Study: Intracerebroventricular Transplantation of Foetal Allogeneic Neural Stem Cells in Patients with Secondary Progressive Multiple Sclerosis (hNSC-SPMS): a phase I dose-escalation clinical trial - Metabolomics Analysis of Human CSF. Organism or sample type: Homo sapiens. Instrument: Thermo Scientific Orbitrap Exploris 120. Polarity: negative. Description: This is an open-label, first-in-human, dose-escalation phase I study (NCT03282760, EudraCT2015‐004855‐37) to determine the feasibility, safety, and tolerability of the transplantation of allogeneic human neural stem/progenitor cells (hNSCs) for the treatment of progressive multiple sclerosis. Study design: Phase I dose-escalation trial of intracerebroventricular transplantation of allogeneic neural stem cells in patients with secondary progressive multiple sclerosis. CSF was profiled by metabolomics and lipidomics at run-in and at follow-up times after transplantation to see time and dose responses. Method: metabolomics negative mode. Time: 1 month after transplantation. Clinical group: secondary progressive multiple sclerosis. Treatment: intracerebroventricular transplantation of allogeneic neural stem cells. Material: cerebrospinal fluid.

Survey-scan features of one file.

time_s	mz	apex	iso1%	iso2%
124	285.2072	1.3e5	-	-
124	397.0607	1.2e5	-	-
124	211.1272	1.2e5	-	-
124	371.0660	1.0e5	-	-
124	445.1384	8.7e4	-	-
124	319.0514	8.7e4	-	-
124	352.0332	8.5e5	-	-
124	291.0159	6.8e5	-	-
124	378.0533	6.6e5	-	-
124	136.8632	6.1e5	-	-
124	631.1230	5.7e5	-	-
124	289.0733	4.8e5	-	-
124	846.6229	3.9e5	-	-
124	489.2778	3.6e5	-	-
124	177.0557	3.4e5	-	-
124	354.0303	3.4e5	-	-
124	249.8406	2.4e5	-	-
124	271.8877	2.2e5	-	-
124	463.1126	1.9e5	-	-
124	329.2334	1.8e5	-	-
124	355.0284	1.6e5	-	-
124	467.2321	1.6e5	-	-
124	395.2469	1.5e5	-	-
124	429.0505	1.4e5	-	-
124	292.0152	1.4e5	-	-
124	201.9062	1.3e5	-	-
124	306.0309	9.3e4	-	-
124	115.0037	8.5e4	-	-
124	368.2188	7.9e4	-	-
124	121.9440	7.7e4	-	-
124	857.6748	7.6e4	-	-
124	412.9559	7.2e4	-	-
124	393.1045	7.0e4	-	-
124	74.9901	6.3e4	-	-
124	671.1177	6.0e4	-	-
124	115.0513	5.8e4	-	-
124	401.3020	1.0e6	27	10
124	229.1808	6.9e5	-	-
124	283.2643	6.9e5	28	-
124	245.8450	6.4e5	-	-
124	473.4031	3.6e5	-	-
124	136.9669	2.3e5	-	-
124	92.9280	1.9e5	-	-
124	387.2864	1.8e5	-	-
124	158.9105	1.6e5	-	-
124	112.9225	1.6e5	-	-
124	417.2678	1.3e5	-	-
124	94.9251	1.3e5	-	-
124	241.1810	1.2e5	-	-
124	744.1394	1.1e5	-	-
124	447.0640	1.0e5	-	-
124	211.0951	8.3e4	-	-
124	455.2675	8.0e4	-	-
124	405.2857	7.4e4	-	-
124	793.1672	6.8e4	-	-
124	421.2991	6.6e4	-	-
124	100.9045	6.1e4	-	-
125	237.1496	1.1e6	17	-
125	305.0671	9.0e5	-	-
125	237.0440	7.0e5	-	-
125	341.0437	6.1e5	-	-
125	80.9168	5.1e5	-	-
125	167.8367	4.1e5	-	-
125	379.0503	3.1e5	-	-
125	177.0921	2.1e5	-	-
125	305.1758	1.6e5	-	-
125	347.0939	1.1e5	-	-
125	164.9287	9.7e4	-	-
125	134.0347	7.5e4	-	-
125	256.0541	2.6e5	-	-
125	215.0514	2.0e5	-	-
125	381.1955	1.7e5	-	-
125	283.1915	1.4e5	-	-
125	380.0507	1.3e5	-	-
125	431.2275	1.2e5	-	-
125	445.0847	1.1e5	-	-
125	269.2487	8.7e4	-	-
125	256.8463	8.4e4	-	-
125	549.2901	5.9e4	-	-
125	389.2920	9.9e5	-	-
125	213.1496	9.5e5	16	-
125	301.0057	8.8e5	-	-
125	247.8430	5.1e5	-	-
125	271.1915	4.8e5	-	-
125	417.3222	4.5e5	30	-
125	156.9123	3.8e5	-	-
125	302.0051	2.2e5	-	-
125	363.0602	2.0e5	-	-
125	871.6910	1.9e5	65	-
125	525.2012	1.9e5	30	-
125	818.5916	1.7e5	49	-
125	155.1078	1.6e5	-	-
125	869.6750	1.5e5	-	-
125	174.8872	1.3e5	-	-
125	219.1027	1.2e5	-	-
125	418.3443	1.2e5	-	-
125	282.9950	1.1e5	-	-
125	503.1625	1.1e5	-	-
125	501.1107	1.1e5	-	-
125	127.8973	9.8e4	-	-
125	832.6071	9.8e4	-	-
125	114.9202	7.1e4	-	-
125	372.1395	6.9e4	-	-
125	179.9186	6.0e4	-	-
125	403.2704	5.9e4	-	-
125	361.0632	1.3e6	-	-
125	407.2655	6.8e5	18	18
125	534.4095	3.5e5	-	-
125	357.2283	2.8e5	-	-
125	375.0788	2.7e5	-	-
125	917.4796	2.7e5	62	-
125	228.0040	2.5e5	-	-
125	362.0622	2.4e5	-	-
125	449.2945	2.0e5	-	-
125	405.3044	1.9e5	-	-
125	324.2182	1.8e5	-	-
125	357.2466	1.7e5	-	-
125	292.9951	1.7e5	-	-
125	465.3074	1.7e5	-	-
125	98.9068	1.3e5	-	-
125	745.1375	1.1e5	-	-
125	251.1654	1.1e5	-	-
125	479.1178	1.0e5	-	-
125	158.9391	1.0e5	-	-
125	729.1416	8.6e4	-	-
125	161.9136	7.4e4	-	-
125	745.1180	6.0e4	-	-
126	306.2013	5.4e5	-	-
126	169.8336	4.6e5	-	-
126	446.1704	4.1e5	19	-
126	377.2903	4.1e5	26	-
126	403.2886	4.1e5	23	-
126	672.1002	3.5e5	-	-
126	444.2453	2.3e5	-	-
126	146.9660	2.3e5	-	-
126	205.0869	2.2e5	-	-
126	454.2742	2.1e5	-	-
126	352.2017	1.8e5	-	-
126	403.3247	1.3e5	-	-
126	185.1547	1.2e5	-	-
126	820.6066	1.2e5	57	-
126	248.0799	1.1e5	-	-
126	449.3122	1.1e5	-	-
126	422.1501	9.4e4	-	-
126	593.3731	9.3e4	-	-
126	843.6595	8.4e4	-	-
126	803.1057	8.1e4	62	-
126	421.2626	7.1e4	-	-
126	341.1740	7.7e5	15	42
126	377.0582	7.7e5	-	-
126	519.3908	5.2e5	-	-
126	367.0293	5.1e5	-	-
126	417.3406	4.7e5	-	-
126	367.2618	4.6e5	-	-
126	189.0921	4.5e5	-	-
126	306.1968	3.8e5	-	-
126	166.0510	3.8e5	-	-
126	383.1748	3.8e5	-	-
126	673.0973	3.2e5	41	-
126	377.2993	2.8e5	-	-
126	366.2684	2.5e5	-	-
126	509.3620	2.4e5	-	-
126	893.1559	2.2e5	65	51
126	253.2173	2.0e5	-	-
126	370.2598	1.7e5	-	-
126	419.2834	1.5e5	-	-
126	281.2486	1.4e5	-	-
126	392.3174	1.4e5	-	-
126	469.2925	1.3e5	-	-
126	315.2542	1.1e5	-	-
126	405.2676	1.1e5	-	-
126	509.2611	9.9e4	-	-
126	511.3588	9.2e4	-	-
126	594.1230	6.5e4	-	-
126	157.1234	6.7e5	-	-
126	114.9341	2.5e5	-	-
126	136.8917	2.1e5	-	-
126	473.3852	1.4e5	-	-
126	118.9269	1.4e5	-	-
126	533.3519	1.2e5	47	-
126	112.9880	1.1e5	-	-
127	321.2070	6.9e5	-	-
127	276.0358	1.1e6	-	-
127	387.0972	1.1e6	-	-
127	134.8661	1.0e6	-	-
127	300.9815	1.0e6	-	-
127	847.6267	4.6e5	-	-
127	242.0381	1.2e6	-	-
127	351.0343	1.2e6	-	-
127	301.0059	1.1e6	-	-
127	123.9021	9.9e5	-	-
127	427.0324	8.1e5	-	-
127	78.9189	8.1e5	-	-
127	545.2645	7.4e5	-	-
127	167.8367	6.8e5	-	-
127	379.2161	1.1e6	-	-
127	150.0092	5.8e5	-	-
127	743.1382	5.0e5	-	-
128	375.0788	1.3e6	-	-
128	80.9168	5.4e5	-	-
128	546.2652	4.8e5	-	-
128	316.0572	1.0e6	-	-
128	136.8632	8.3e5	-	-
128	167.0201	6.7e5	-	-
128	846.6226	5.7e5	-	-
128	367.1609	3.7e5	-	-
128	180.0666	3.1e5	-	-
128	263.0597	1.1e6	-	-
128	195.1390	5.4e5	-	-
128	443.1414	4.4e5	-	-
128	335.1173	3.5e5	-	-
128	329.2883	3.5e5	-	-
128	103.0401	3.0e5	-	-
128	229.1808	2.4e5	-	-
128	357.2467	2.1e5	-	-
128	869.6748	1.9e5	-	-
128	171.1027	1.8e5	-	-
128	149.9447	1.6e5	-	-
129	357.0137	1.3e6	28	21
129	530.0495	8.4e5	-	-
129	411.1696	6.3e5	14	-
129	352.2067	5.2e5	-	-
129	450.0426	4.3e5	-	-
129	377.2988	2.9e5	-	-
129	465.0747	2.6e5	-	-
129	357.1227	2.5e5	-	-
129	685.1515	2.0e5	-	-
129	115.0400	1.6e5	-	-
129	143.1078	1.2e5	-	-
129	411.0011	4.6e5	-	-
129	203.1077	3.5e5	-	-
129	501.0512	2.8e5	-	-
129	313.2021	2.5e5	-	-
129	147.9465	2.4e5	-	-
129	433.0120	2.2e5	-	-
129	528.0705	1.9e5	-	-
129	68.9958	1.6e5	-	-
129	438.0200	1.5e5	-	-
129	799.1232	1.2e5	-	-
129	401.1409	1.1e5	-	-
129	169.1234	1.3e6	14	-
129	92.9280	2.5e5	-	-
129	101.0244	2.4e5	-	-
129	156.9124	2.3e5	-	-
129	467.2323	3.3e5	-	-
129	412.9981	2.7e5	-	-
129	171.8318	1.9e5	-	-
130	149.0096	9.5e5	-	-
130	409.1903	5.4e5	-	-
130	461.1161	7.4e5	-	-
130	277.0334	7.1e5	-	-
130	207.1390	5.0e5	-	-
130	168.0197	4.5e5	-	-
130	169.0170	2.8e5	-	-
130	445.1999	6.0e5	-	-
130	383.1747	5.3e5	-	-
130	399.1869	2.9e5	-	-
130	527.2534	2.6e5	-	-
130	435.2783	1.8e5	-	-
130	343.2675	1.8e5	-	-
130	307.2002	1.7e5	-	-
130	341.1968	1.4e5	-	-
130	667.1413	1.3e5	-	-
130	138.8602	1.1e5	-	-
131	253.0753	1.3e6	-	-
131	562.9973	9.0e5	-	-
131	195.1390	4.1e5	-	-
131	247.8429	2.6e5	-	-
131	137.8918	1.6e5	-	-
131	368.2189	1.6e5	-	-
131	369.3011	1.4e5	-	-
131	445.2391	1.3e6	-	-
131	463.3282	9.6e5	-	-
131	239.1263	9.4e5	-	-
131	446.1704	9.4e5	-	-
131	565.3965	4.7e5	-	-
131	454.2742	3.9e5	-	-
131	429.1800	3.7e5	-	-
131	317.0548	2.3e5	-	-
131	452.0722	9.6e5	-	-
131	375.0596	7.6e5	-	-
131	421.1483	7.4e5	-	-
131	225.1108	4.0e5	-	-
131	316.0572	3.3e5	-	-
131	135.8948	2.9e5	-	-
131	247.0439	2.3e5	-	-
131	822.1169	1.7e5	-	-
131	614.3582	1.7e5	-	-
131	503.0695	1.4e5	-	-
131	454.0692	1.4e5	-	-
131	429.0467	1.3e5	-	-
131	501.1106	1.2e5	-	-
131	597.3669	1.1e5	-	-
131	525.0417	9.7e4	-	-
131	563.2488	8.8e4	-	-
131	249.8408	7.9e4	-	-
131	335.0033	1.3e6	-	-
131	337.0002	6.2e5	-	-
131	587.2206	6.2e5	-	-
131	435.0820	5.4e5	-	-
131	282.9948	4.8e5	-	-
131	357.0681	4.6e5	-	-
131	303.0203	4.5e5	-	-
131	255.1966	3.7e5	-	-
131	505.0515	2.5e5	-	-
131	747.1162	2.3e5	-	-
131	521.0828	2.1e5	-	-
131	367.0471	1.9e5	-	-
131	359.2624	1.6e5	-	-
131	818.5916	1.4e5	-	-
131	448.1665	1.2e5	-	-
131	168.0235	1.2e5	-	-
132	407.2655	1.2e6	21	-
132	495.0487	4.2e5	-	-
132	365.0502	3.5e5	-	-
132	485.0200	3.5e5	-	-
132	409.1361	3.0e5	-	-
132	256.2363	2.9e5	-	-
132	445.2806	2.6e5	-	-
132	149.0608	1.8e5	-	-
132	897.1529	1.8e5	-	-
132	545.2642	1.7e5	-	-
132	479.1180	1.6e5	-	-
132	444.1427	1.5e5	-	-
132	66.0098	1.2e5	-	-
132	594.3753	1.2e5	-	-
132	146.0346	8.3e4	-	-
132	157.8722	7.9e4	-	-
132	509.0645	1.1e6	-	-
132	519.3907	8.5e5	-	-
132	403.2885	8.3e5	-	-
132	306.1968	7.3e5	-	-
132	803.1059	4.8e5	-	-
132	417.3221	4.6e5	36	-
132	431.3378	3.5e5	-	-
132	277.1809	3.2e5	-	-
132	405.3043	3.2e5	-	-
132	421.3090	3.0e5	-	-
132	367.2226	2.8e5	-	-
132	253.2172	2.8e5	-	-
132	352.2016	2.4e5	-	-
132	381.1954	2.3e5	-	-
132	671.1725	2.2e5	-	-
132	953.1221	1.3e5	90	89
132	803.1965	1.3e5	-	-
132	163.0401	1.2e5	-	-
132	820.6067	1.2e5	-	-
132	746.1378	7.2e4	-	-
132	893.1560	9.6e5	77	59
132	335.1349	2.6e5	-	-
132	447.1715	1.8e5	-	-
132	535.4025	1.5e5	-	-
132	342.1729	1.5e5	-	-
132	153.8686	1.3e5	-	-
132	160.0378	1.1e5	-	-
132	121.0295	1.0e5	-	-
132	217.1233	7.9e4	-	-
132	161.0459	7.9e5	-	-
132	315.0214	4.0e5	-	-
132	896.1546	3.2e5	-	-
132	501.4162	2.8e5	-	-
132	821.1163	2.3e5	-	-
132	466.3102	1.4e5	-	-
132	129.0557	1.3e5	-	-
132	348.2032	1.2e5	-	-
132	251.0962	1.2e5	-	-
132	817.1576	1.1e5	-	-
133	367.2153	9.3e5	-	-
133	327.2178	9.0e5	24	-
133	283.2643	8.9e5	-	-
133	375.0787	8.8e5	-	-
133	313.2385	7.1e5	-	-
133	117.9287	6.8e5	-	-
133	307.1944	6.6e5	-	-
133	377.2903	5.4e5	-	-
133	353.1997	3.1e5	-	-
133	281.2486	2.2e5	-	-
133	823.1148	1.4e5	-	-
133	112.9225	1.3e5	-	-
133	159.9392	1.2e5	-	-
133	503.1624	1.2e5	-	-
133	611.3291	1.2e5	-	-
133	387.2936	1.2e5	-	-
133	222.1248	1.1e5	-	-
133	434.9913	1.1e5	-	-
133	713.0145	9.4e4	-	-
133	313.0965	1.2e6	-	-
133	112.9880	2.1e5	-	-
133	155.8742	1.8e5	-	-
133	171.8316	1.5e5	-	-
133	611.4013	1.2e5	-	-
133	156.9909	1.1e5	-	-
133	261.9847	1.1e5	-	-
133	71.0139	1.0e5	-	-
133	311.0628	5.1e5	-	-
133	301.0058	3.5e5	-	-
133	269.2122	2.9e5	-	-
133	805.1048	2.4e5	-	-
133	132.9002	1.3e5	-	-
133	118.0160	8.5e4	-	-
